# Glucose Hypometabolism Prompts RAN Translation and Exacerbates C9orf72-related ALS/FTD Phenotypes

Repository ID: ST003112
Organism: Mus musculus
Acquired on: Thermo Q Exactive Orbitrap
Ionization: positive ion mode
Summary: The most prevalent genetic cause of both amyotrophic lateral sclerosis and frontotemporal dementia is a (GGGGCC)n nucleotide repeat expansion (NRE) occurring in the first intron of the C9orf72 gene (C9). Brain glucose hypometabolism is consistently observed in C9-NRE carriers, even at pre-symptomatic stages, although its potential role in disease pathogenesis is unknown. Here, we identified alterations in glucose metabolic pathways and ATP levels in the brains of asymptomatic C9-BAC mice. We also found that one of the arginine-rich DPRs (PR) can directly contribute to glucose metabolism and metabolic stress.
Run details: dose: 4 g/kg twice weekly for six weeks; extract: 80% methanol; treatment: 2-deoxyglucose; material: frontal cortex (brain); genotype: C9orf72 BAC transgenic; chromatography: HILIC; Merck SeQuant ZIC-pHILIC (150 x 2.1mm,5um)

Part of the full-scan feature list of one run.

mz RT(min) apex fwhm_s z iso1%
173.091 11.27 9.7e4 14 - -
124.039 11.27 9.3e4 11 - -
659.136 11.27 8.7e4 6 - -
142.086 11.27 6.0e4 8 - -
282.117 11.29 2.8e5 9 - -
249.108 11.29 1.9e5 8 - -
493.089 11.29 1.1e5 7 - -
332.067 11.31 2.0e5 20 - -
261.155 11.31 1.3e5 12 - -
317.082 11.31 1.0e5 12 - -
319.149 11.31 4.6e4 9 - -
107.060 11.31 4.0e4 11 - -
131.047 11.33 2.8e5 12 - -
85.028 11.33 1.7e5 9 - -
345.104 11.33 5.7e4 9 - -
383.038 11.33 3.4e4 11 - -
172.060 11.35 5.2e5 13 - -
229.227 11.35 2.6e5 432 - -
166.097 11.35 1.4e5 33 - -
394.148 11.35 1.1e5 9 - -
293.083 11.35 5.6e4 7 - -
130.055 11.37 5.0e5 14 - -
130.045 11.37 4.6e5 13 - -
279.154 11.37 3.6e5 25 - -
170.042 11.37 2.6e5 14 - -
226.037 11.37 2.2e5 14 - -
333.059 11.37 2.0e5 11 - -
652.227 11.37 1.5e5 16 1 31
480.112 11.37 1.3e5 11 - -
199.180 11.37 1.3e5 231 - -
75.031 11.37 9.3e4 13 - -
103.062 11.37 5.9e4 11 - -
508.109 11.37 5.3e4 7 - -
295.113 11.39 4.9e5 13 - -
125.071 11.39 4.4e5 55 - -
192.023 11.39 2.4e5 8 - -
347.228 11.39 2.1e5 13 - -
130.056 11.39 1.9e5 16 - -
158.081 11.39 1.3e5 22 - -
352.053 11.39 1.3e5 9 - -
136.112 11.39 9.8e4 18 - -
479.130 11.39 9.6e4 6 - -
133.105 11.39 8.2e4 24 - -
148.073 11.41 4.8e5 12 - -
689.209 11.41 4.1e5 12 1 28
359.147 11.41 3.2e5 20 1 18
89.059 11.41 9.5e4 6 - -
74.096 11.42 4.4e5 18 - -
684.254 11.42 1.7e5 11 - -
851.260 11.42 1.3e5 21 - -
232.081 11.42 1.2e5 11 - -
351.139 11.42 1.1e5 7 - -
345.083 11.42 1.0e5 12 - -
268.060 11.42 9.7e4 14 - -
347.049 11.42 7.3e4 6 - -
131.055 11.42 6.9e4 6 - -
130.061 11.42 5.5e4 5 - -
204.086 11.44 4.9e5 9 - -
227.033 11.44 6.8e4 15 - -
82.048 11.44 3.8e4 8 - -
304.113 11.46 3.2e5 17 - -
511.095 11.46 2.8e5 9 1 20
522.202 11.46 2.5e5 14 - -
165.051 11.46 2.1e5 40 - -
185.091 11.46 1.7e5 13 - -
451.166 11.46 1.3e5 14 - -
206.077 11.46 1.2e5 6 - -
326.095 11.46 1.1e5 13 - -
306.129 11.46 9.6e4 9 - -
329.156 11.46 6.1e4 8 - -
116.070 11.48 5.4e5 14 - -
527.157 11.48 1.5e5 17 - -
372.318 11.48 1.4e5 368 - -
177.032 11.48 1.4e5 24 - -
347.166 11.48 1.3e5 8 - -
98.060 11.48 9.8e4 9 - -
226.068 11.48 8.3e4 9 - -
138.091 11.48 7.2e4 69 - -
124.112 11.48 5.4e4 143 - -
261.144 11.50 2.0e5 13 - -
218.124 11.50 1.9e5 9 - -
212.084 11.50 9.3e4 13 - -
520.181 11.50 7.1e4 7 - -
206.048 11.50 6.3e4 9 - -
204.134 11.52 2.4e5 13 - -
318.201 11.52 2.0e5 11 - -
323.101 11.52 2.0e5 26 - -
345.139 11.52 1.2e5 12 - -
307.078 11.52 7.0e4 7 - -
156.138 11.52 6.8e4 9 - -
375.198 11.52 6.5e4 12 - -
252.107 11.52 6.4e4 20 - -
127.061 11.52 6.0e4 69 - -
259.113 11.52 5.7e4 6 - -
365.111 11.52 5.4e4 13 - -
288.064 11.52 4.2e4 8 - -
74.023 11.54 5.1e5 6 - -
474.136 11.54 1.1e5 7 - -
342.139 11.54 9.0e4 19 - -
133.060 11.54 7.5e4 21 - -
254.044 11.54 6.0e4 9 - -
218.113 11.54 5.9e4 14 - -
156.102 11.54 5.0e4 106 - -
120.055 11.54 4.9e4 14 - -
126.102 11.54 4.6e4 8 - -
768.120 11.56 3.4e5 14 1 26
452.154 11.56 3.2e5 12 1 21
281.073 11.56 1.5e5 9 - -
178.008 11.56 1.3e5 11 - -
201.086 11.56 1.2e5 11 - -
194.102 11.56 1.1e5 19 - -
281.097 11.56 1.1e5 9 - -
431.071 11.56 9.7e4 8 - -
186.123 11.56 8.4e4 14 - -
176.091 11.56 7.8e4 11 - -
322.069 11.56 6.0e4 12 - -
566.174 11.56 5.2e4 4 - -
392.129 11.58 4.4e5 8 - -
306.074 11.58 4.2e5 25 - -
111.055 11.58 1.9e5 369 - -
275.134 11.58 1.7e5 20 1 32
308.104 11.58 1.6e5 13 - -
273.118 11.58 1.5e5 9 - -
115.050 11.58 1.1e5 9 - -
388.193 11.58 8.1e4 13 - -
440.132 11.58 8.0e4 12 - -
638.211 11.58 7.9e4 6 - -
559.093 11.58 7.4e4 11 - -
213.094 11.58 6.8e4 43 - -
147.113 11.58 6.2e4 8 - -
160.096 11.58 5.8e4 70 - -
251.069 11.58 5.7e4 13 - -
190.118 11.58 5.4e4 8 - -
610.182 11.58 5.4e4 48 - -
523.204 11.58 3.0e4 9 - -
285.118 11.60 2.5e5 14 - -
298.100 11.60 1.9e5 11 - -
89.071 11.60 1.2e5 22 - -
277.115 11.60 1.1e5 11 - -
126.091 11.60 6.1e4 57 - -
323.030 11.60 6.1e4 6 - -
268.955 11.60 5.2e4 7 - -
292.113 11.60 4.1e4 13 - -
234.146 11.62 3.0e5 12 - -
185.164 11.62 1.4e5 370 - -
267.081 11.62 1.1e5 6 - -
328.124 11.62 7.9e4 11 - -
391.100 11.62 6.9e4 6 - -
247.047 11.62 5.8e4 26 - -
139.050 11.62 5.8e4 366 - -
173.128 11.62 5.2e4 16 - -
167.048 11.62 5.0e4 58 - -
233.161 11.64 2.5e5 13 - -
122.096 11.64 2.3e5 465 - -
113.000 11.64 1.9e5 11 - -
159.112 11.64 1.6e5 87 - -
288.118 11.64 1.5e5 13 - -
242.063 11.64 1.4e5 11 - -
172.152 11.64 1.2e5 366 - -
198.097 11.64 1.1e5 12 - -
233.133 11.64 9.9e4 10 - -
244.079 11.64 9.0e4 11 - -
190.977 11.64 7.5e4 11 - -
184.082 11.64 6.4e4 16 - -
99.055 11.64 6.4e4 362 - -
94.052 11.64 5.4e4 81 - -
134.081 11.64 5.1e4 51 - -
303.129 11.66 5.0e5 13 1 11
249.063 11.66 4.8e5 16 1 8
297.034 11.66 4.3e5 8 - -
422.104 11.66 4.0e5 7 1 17
233.139 11.66 2.1e5 12 - -
846.306 11.66 1.3e5 13 1 37
444.236 11.66 1.2e5 13 - -
154.026 11.66 8.7e4 12 - -
241.030 11.66 8.6e4 11 - -
334.160 11.66 8.1e4 10 - -
167.081 11.66 8.1e4 365 - -
185.070 11.66 6.5e4 24 - -
145.985 11.66 6.4e4 31 - -
200.022 11.66 6.2e4 52 - -
318.129 11.66 5.8e4 11 - -
149.080 11.66 5.5e4 37 - -
162.021 11.66 5.2e4 7 - -
266.087 11.66 4.4e4 18 - -
280.102 11.68 4.2e5 39 1 13
276.154 11.68 2.4e5 11 - -
255.058 11.68 2.4e5 8 - -
151.086 11.68 1.1e5 17 - -
203.052 11.68 1.1e5 12 - -
332.155 11.68 7.8e4 12 - -
207.159 11.68 6.4e4 365 - -
304.150 11.68 6.3e4 12 - -
97.076 11.68 6.1e4 361 - -
442.184 11.68 5.8e4 11 - -
271.075 11.68 5.7e4 7 - -
176.102 11.68 5.2e4 25 - -
283.124 11.68 5.0e4 8 - -
97.039 11.68 4.4e4 29 - -
233.076 11.70 4.0e5 10 - -
101.071 11.70 1.2e5 368 - -
438.052 11.70 1.1e5 7 - -
261.107 11.70 9.6e4 7 - -
262.092 11.70 9.2e4 27 - -
366.113 11.70 7.5e4 6 - -
271.032 11.70 6.5e4 5 - -
323.108 11.70 6.3e4 8 - -
142.050 11.70 5.6e4 15 - -
145.133 11.70 4.5e4 15 - -
304.174 11.70 4.5e4 359 - -
234.097 11.70 4.4e4 22 - -
145.072 11.70 4.1e4 6 - -
213.087 11.70 3.3e4 14 - -
259.113 11.70 3.1e4 6 - -
470.143 11.72 3.7e5 25 - -
292.102 11.72 2.7e5 57 1 11
249.107 11.72 2.1e5 12 - -
295.149 11.72 2.0e5 16 - -
337.123 11.72 1.0e5 7 - -
247.139 11.72 9.1e4 10 - -
258.144 11.72 7.8e4 11 - -
173.092 11.72 6.6e4 366 - -
285.068 11.72 6.4e4 12 - -
179.063 11.72 6.4e4 369 - -
177.061 11.72 5.4e4 11 - -
257.149 11.72 3.5e4 8 - -
147.082 11.72 3.5e4 31 - -
219.097 11.74 5.4e5 11 1 11
416.071 11.74 4.7e5 8 1 11
263.087 11.74 1.3e5 11 - -
142.019 11.74 1.3e5 13 - -
557.089 11.74 1.3e5 7 - -
289.079 11.74 7.6e4 12 - -
162.112 11.74 6.3e4 57 - -
319.160 11.74 5.3e4 13 - -
205.118 11.74 4.6e4 9 - -
261.155 11.74 3.9e4 5 - -
174.112 11.74 3.9e4 15 - -
228.026 11.76 1.7e5 10 - -
343.011 11.76 1.1e5 12 - -
261.193 11.76 5.6e4 20 - -
391.192 11.76 5.6e4 10 - -
325.091 11.76 5.2e4 9 - -
226.070 11.76 4.2e4 8 - -
259.128 11.76 3.7e4 7 - -
223.058 11.76 3.5e4 16 - -
377.177 11.78 5.1e5 11 1 14
353.113 11.78 2.8e5 12 - -
250.050 11.78 1.6e5 13 - -
565.082 11.78 1.2e5 9 - -
183.053 11.78 1.1e5 12 - -
449.109 11.78 1.0e5 15 - -
402.104 11.78 7.7e4 11 - -
446.045 11.78 7.4e4 7 - -
471.146 11.78 6.5e4 25 - -
331.089 11.78 6.3e4 6 - -
182.031 11.78 4.9e4 52 - -
218.149 11.78 4.3e4 6 - -
156.065 11.78 3.7e4 22 - -
120.966 11.78 3.5e4 17 - -
164.008 11.80 5.5e5 19 - -
290.145 11.80 3.0e5 10 - -
305.027 11.80 2.5e5 12 - -
559.157 11.80 2.2e5 24 1 21
155.054 11.80 1.4e5 17 - -
143.023 11.80 1.3e5 11 - -
466.020 11.80 5.6e4 9 - -
134.071 11.80 3.5e4 11 - -
147.070 11.80 3.4e4 18 - -
268.102 11.82 4.5e5 21 1 11
205.034 11.82 2.9e5 16 - -
206.077 11.82 9.1e4 52 - -
335.134 11.82 8.0e4 25 - -
443.081 11.82 6.2e4 16 - -
128.082 11.82 5.4e4 28 - -
233.914 11.82 5.3e4 16 - -
315.158 11.82 5.3e4 16 - -
157.097 11.82 5.0e4 351 - -
126.102 11.82 4.8e4 15 - -
319.124 11.82 3.5e4 12 - -
154.050 11.82 3.2e4 25 - -
305.164 11.82 3.2e4 5 - -
175.082 11.82 3.0e4 5 - -
562.093 11.84 5.4e4 7 - -
179.982 11.84 5.0e4 15 - -
235.912 11.84 4.7e4 21 - -
142.035 11.84 4.6e4 7 - -
213.159 11.84 4.0e4 16 - -
426.046 11.84 3.7e4 6 - -
260.052 11.86 2.5e5 11 - -
513.064 11.86 1.2e5 10 - -
163.053 11.86 5.4e4 134 - -
174.076 11.86 4.8e4 29 - -
654.082 11.86 3.9e4 5 - -
231.133 11.86 3.0e4 11 - -
361.182 11.86 3.0e4 7 - -
302.063 11.88 3.6e5 16 1 14
252.072 11.88 2.3e5 11 - -
372.044 11.88 2.0e5 11 - -
166.086 11.88 2.0e5 51 - -
226.118 11.88 1.2e5 30 - -
274.068 11.88 1.2e5 11 - -
195.005 11.88 8.0e4 6 - -
212.149 11.88 6.7e4 47 - -
212.084 11.88 6.6e4 15 - -
177.087 11.88 5.3e4 16 - -
212.086 11.88 5.0e4 9 - -
455.058 11.88 3.8e4 6 - -
364.063 11.88 3.6e4 12 - -
259.113 11.88 3.2e4 6 - -
145.133 11.88 3.0e4 22 - -
231.026 11.90 4.2e5 12 1 7
176.066 11.90 3.6e5 10 - -
162.123 11.90 2.6e5 22 - -
248.052 11.90 2.6e5 12 - -
102.091 11.90 2.5e5 36 - -
284.052 11.90 2.0e5 16 - -
314.039 11.90 1.7e5 12 - -
394.027 11.90 1.0e5 13 - -
535.045 11.90 4.1e4 7 - -
140.010 11.93 3.9e5 13 - -
202.071 11.93 3.1e5 9 - -
116.010 11.93 2.4e5 12 - -
234.156 11.93 2.2e5 18 - -
190.047 11.93 1.5e5 11 - -
127.086 11.93 6.8e4 369 - -
298.150 11.93 6.7e4 22 - -
336.021 11.93 5.1e4 13 - -
98.984 11.95 1.9e5 12 - -
214.047 11.95 7.8e4 12 - -
115.039 11.95 6.0e4 12 - -
134.092 11.95 5.9e4 16 - -
150.076 11.95 5.6e4 7 - -
230.102 11.95 5.3e4 16 - -
133.049 11.95 4.7e4 7 - -
324.044 11.95 4.0e4 13 - -
195.122 11.97 2.1e5 72 - -
261.119 11.97 1.5e5 13 - -
238.091 11.97 1.1e5 23 - -
251.185 11.97 5.7e4 58 - -
217.107 11.97 5.3e4 49 - -
253.008 11.99 2.2e5 15 - -
250.998 11.99 5.4e4 13 - -
383.217 11.99 4.6e4 44 - -
405.198 11.99 3.9e4 25 - -
293.105 11.99 3.4e4 12 - -
306.058 11.99 3.3e4 7 - -
242.076 12.01 4.5e5 11 1 11
227.031 12.01 2.1e5 13 - -
386.060 12.01 1.8e5 12 - -
244.057 12.01 1.2e5 12 - -
111.044 12.01 1.0e5 13 - -
250.046 12.01 8.8e4 10 - -
226.047 12.01 6.9e4 12 - -
126.066 12.01 5.4e4 355 - -
378.078 12.01 5.3e4 11 - -
140.994 12.01 4.4e4 6 - -
251.069 12.01 3.7e4 24 - -
136.021 12.01 3.1e4 16 - -
120.065 12.03 3.8e5 24 - -
262.068 12.03 2.8e5 13 - -
195.002 12.03 2.1e5 10 - -
296.097 12.03 1.6e5 44 - -
255.064 12.03 1.5e5 10 - -
232.036 12.03 1.5e5 10 - -
245.042 12.03 1.5e5 13 - -
292.113 12.03 1.2e5 14 - -
159.157 12.03 1.2e5 369 - -
250.091 12.03 1.1e5 13 - -
206.065 12.03 7.5e4 11 - -
122.081 12.03 7.0e4 45 - -
172.169 12.03 6.7e4 353 - -
132.065 12.03 6.7e4 44 - -
122.027 12.03 6.5e4 23 - -
120.081 12.03 5.8e4 313 - -
260.034 12.03 5.1e4 17 - -
272.979 12.03 4.5e4 6 - -
408.042 12.03 4.3e4 10 - -
153.102 12.03 3.9e4 349 - -
533.103 12.03 3.8e4 5 - -
267.023 12.05 4.0e5 12 - -
317.073 12.05 2.0e5 12 - -
198.044 12.05 1.8e5 12 - -
684.254 12.05 1.4e5 21 - -
230.042 12.05 1.2e5 23 - -
431.127 12.05 1.0e5 12 - -
701.096 12.05 9.9e4 13 - -
74.024 12.05 9.2e4 13 - -
198.021 12.05 6.9e4 8 - -
345.001 12.05 6.1e4 7 - -
346.125 12.05 6.1e4 11 - -
269.074 12.05 5.7e4 11 - -
185.092 12.05 4.7e4 343 - -
255.028 12.05 4.4e4 14 - -
241.985 12.05 4.3e4 11 - -
568.137 12.05 4.0e4 11 - -
282.997 12.05 4.0e4 7 - -
252.143 12.05 3.9e4 55 - -
204.123 12.05 3.7e4 246 - -
176.069 12.05 3.6e4 10 - -
